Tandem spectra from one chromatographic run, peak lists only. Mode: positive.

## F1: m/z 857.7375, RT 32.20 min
|m/z|abundance|
|:-:|:-:|
|839.8412|12|
|593.4911|12|
|591.4017|88|
|579.4815|3|
|443.3746|21|
|441.3555|100|
|429.4346|3|
|417.3867|4|
|415.4478|4|

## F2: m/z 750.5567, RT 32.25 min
|m/z|abundance|
|:-:|:-:|
|741.4048|11|
|733.5091|35|
|732.6581|100|
|731.8546|34|
|722.8792|10|
|692.5666|17|
|690.5734|11|
|681.4678|10|
|663.5242|42|
|520.6221|48|

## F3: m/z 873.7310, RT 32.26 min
|m/z|abundance|
|:-:|:-:|
|856.8331|10|
|855.8092|100|
|855.1555|11|
|837.6111|8|
|805.4623|21|
|787.4543|6|
|719.2975|6|
|607.4216|20|
|591.4955|20|
|441.3929|9|

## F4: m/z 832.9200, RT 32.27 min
|m/z|abundance|
|:-:|:-:|
|832.9197|100|
|814.9091|4|
|356.3880|6|
|352.3934|1|
|328.3566|10|
|324.3618|2|
|300.3254|24|
|296.3305|5|
|282.3149|2|
|272.2944|5|

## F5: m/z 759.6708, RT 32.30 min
|m/z|abundance|
|:-:|:-:|
|701.6270|100|
|683.6132|42|
|665.6025|29|

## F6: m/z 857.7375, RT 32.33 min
|m/z|abundance|
|:-:|:-:|
|591.4398|12|
|443.3873|18|
|441.3720|57|
|219.1376|7|
|189.0908|9|
|179.1063|43|
|177.0907|16|
|175.0751|27|
|165.0907|100|
|151.0751|13|

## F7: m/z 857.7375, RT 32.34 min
|m/z|abundance|
|:-:|:-:|
|839.7214|7|
|593.4530|11|
|591.4313|81|
|579.3365|3|
|443.3641|20|
|441.3392|100|
|429.4423|4|
|415.3067|3|

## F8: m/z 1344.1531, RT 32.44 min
|m/z|abundance|
|:-:|:-:|
|1335.1731|7|
|1327.3070|8|
|1326.3292|51|
|1325.5566|15|
|1308.3083|6|
|1286.1587|33|
|1284.2258|6|
|901.7897|24|
|857.8884|100|
|473.3912|8|

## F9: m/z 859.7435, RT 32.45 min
|m/z|abundance|
|:-:|:-:|
|841.7515|36|
|595.4990|9|
|594.4490|10|
|593.4694|80|
|592.5016|72|
|591.4744|18|
|444.4231|18|
|443.3872|67|
|442.3852|100|
|441.4024|56|

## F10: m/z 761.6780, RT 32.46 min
|m/z|abundance|
|:-:|:-:|
|743.5954|8|
|703.6944|100|
|702.7498|25|
|685.7076|37|
|684.8354|11|
|667.7075|28|
|666.7815|8|

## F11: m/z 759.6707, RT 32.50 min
|m/z|abundance|
|:-:|:-:|
|701.6649|100|
|683.6693|40|
|665.6575|29|

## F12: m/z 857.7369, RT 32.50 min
|m/z|abundance|
|:-:|:-:|
|591.4384|10|
|443.3874|14|
|441.3719|49|
|205.1220|7|
|189.0905|9|
|179.1063|44|
|177.0907|16|
|175.0750|31|
|165.0906|100|
|151.0750|13|

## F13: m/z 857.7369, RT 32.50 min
|m/z|abundance|
|:-:|:-:|
|839.7365|6|
|593.4946|9|
|591.4888|80|
|590.4891|3|
|443.4021|19|
|441.3958|100|
|429.4047|3|
|417.4427|4|
|415.3766|4|
|189.0341|3|

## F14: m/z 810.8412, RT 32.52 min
|m/z|abundance|
|:-:|:-:|
|811.2733|1|
|811.2068|1|
|811.1339|1|
|810.8411|100|
|810.6040|1|
|810.5414|1|
|810.4763|1|
|810.4034|1|
|810.3362|1|

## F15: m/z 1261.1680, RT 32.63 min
|m/z|abundance|
|:-:|:-:|
|1244.1096|29|
|1243.1746|100|
|1242.4402|10|
|1229.1045|7|
|1225.8777|7|
|1224.8782|8|
|1217.2721|7|
|1203.1274|9|
|1201.1897|8|
|1173.6851|7|

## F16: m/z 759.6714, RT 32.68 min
|m/z|abundance|
|:-:|:-:|
|701.6155|100|
|683.6260|41|
|665.6003|33|

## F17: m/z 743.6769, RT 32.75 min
|m/z|abundance|
|:-:|:-:|
|725.5433|13|
|685.5927|100|
|675.3418|6|
|674.3292|17|
|667.6907|65|
|667.0754|6|

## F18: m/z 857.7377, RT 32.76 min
|m/z|abundance|
|:-:|:-:|
|441.3720|39|
|179.1063|30|
|175.0750|31|
|165.0908|100|
|151.0751|33|

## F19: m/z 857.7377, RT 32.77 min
|m/z|abundance|
|:-:|:-:|
|839.6912|19|
|633.6479|4|
|593.5921|12|
|591.5204|82|
|590.7311|8|
|577.5030|4|
|443.4305|20|
|441.4282|100|
|429.4380|4|
|415.3886|5|

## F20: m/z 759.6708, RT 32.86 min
|m/z|abundance|
|:-:|:-:|
|702.3385|4|
|701.6202|100|
|683.6163|44|
|665.5974|32|

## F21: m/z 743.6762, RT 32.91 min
|m/z|abundance|
|:-:|:-:|
|743.6833|17|
|726.4576|4|
|725.5563|11|
|685.6424|100|
|684.7744|6|
|675.4411|7|
|674.2676|17|
|667.6606|74|
|666.8658|3|

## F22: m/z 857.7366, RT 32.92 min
|m/z|abundance|
|:-:|:-:|
|591.4395|13|
|443.3875|17|
|441.3719|55|
|205.1221|9|
|189.0907|10|
|179.1064|44|
|177.0907|15|
|175.0750|24|
|165.0907|100|
|151.0751|15|

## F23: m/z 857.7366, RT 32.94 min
|m/z|abundance|
|:-:|:-:|
|839.6556|8|
|593.4794|10|
|591.4638|75|
|590.6735|6|
|443.3738|19|
|441.3388|100|
|429.4325|3|
|417.3956|4|
|415.3401|4|

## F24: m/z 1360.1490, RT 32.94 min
|m/z|abundance|
|:-:|:-:|
|1342.8708|10|
|1342.1060|19|
|1302.1605|71|
|873.8204|45|
|873.2101|6|
|857.9433|100|
|857.3348|23|
|855.7493|75|
|591.3838|11|
|441.4311|6|

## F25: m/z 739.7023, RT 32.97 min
|m/z|abundance|
|:-:|:-:|
|645.6281|100|
|608.6692|15|
|381.3834|30|
|364.3570|8|
|100.1117|5|

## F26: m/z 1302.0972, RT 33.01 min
|m/z|abundance|
|:-:|:-:|
|1285.1461|8|
|1284.1005|100|
|1266.1122|19|
|1004.9670|8|
|1003.9419|6|
|873.7908|17|
|872.9260|6|
|857.8315|14|
|856.8593|6|
|855.7742|9|

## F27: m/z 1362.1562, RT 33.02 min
|m/z|abundance|
|:-:|:-:|
|1344.3038|63|
|1343.5459|31|
|1304.1941|69|
|1303.2303|22|
|875.7941|33|
|874.8354|45|
|859.8130|86|
|858.8512|100|
|857.7739|88|
|856.7748|58|

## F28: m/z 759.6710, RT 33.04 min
|m/z|abundance|
|:-:|:-:|
|701.6038|100|
|683.6209|43|
|665.6323|31|

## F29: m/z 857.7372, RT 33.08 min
|m/z|abundance|
|:-:|:-:|
|591.4400|11|
|443.3872|14|
|441.3718|50|
|219.1374|8|
|189.0905|8|
|179.1062|43|
|177.0906|14|
|175.0750|28|
|165.0906|100|
|151.0749|13|

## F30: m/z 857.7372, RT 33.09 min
|m/z|abundance|
|:-:|:-:|
|839.7919|9|
|593.4637|11|
|591.4419|80|
|590.6107|5|
|443.3766|20|
|441.3660|100|
|429.3909|3|
|417.3694|3|
|415.3345|4|

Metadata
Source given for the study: soil microbial community
Instrument: LTQ Orbitrap Velos Pro
Time: 180 min after wet-up
Treatment: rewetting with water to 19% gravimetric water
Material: arid grassland soil
Method: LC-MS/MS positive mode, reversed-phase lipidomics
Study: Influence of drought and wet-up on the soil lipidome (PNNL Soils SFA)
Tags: soil lipidomics, drought, wet-up
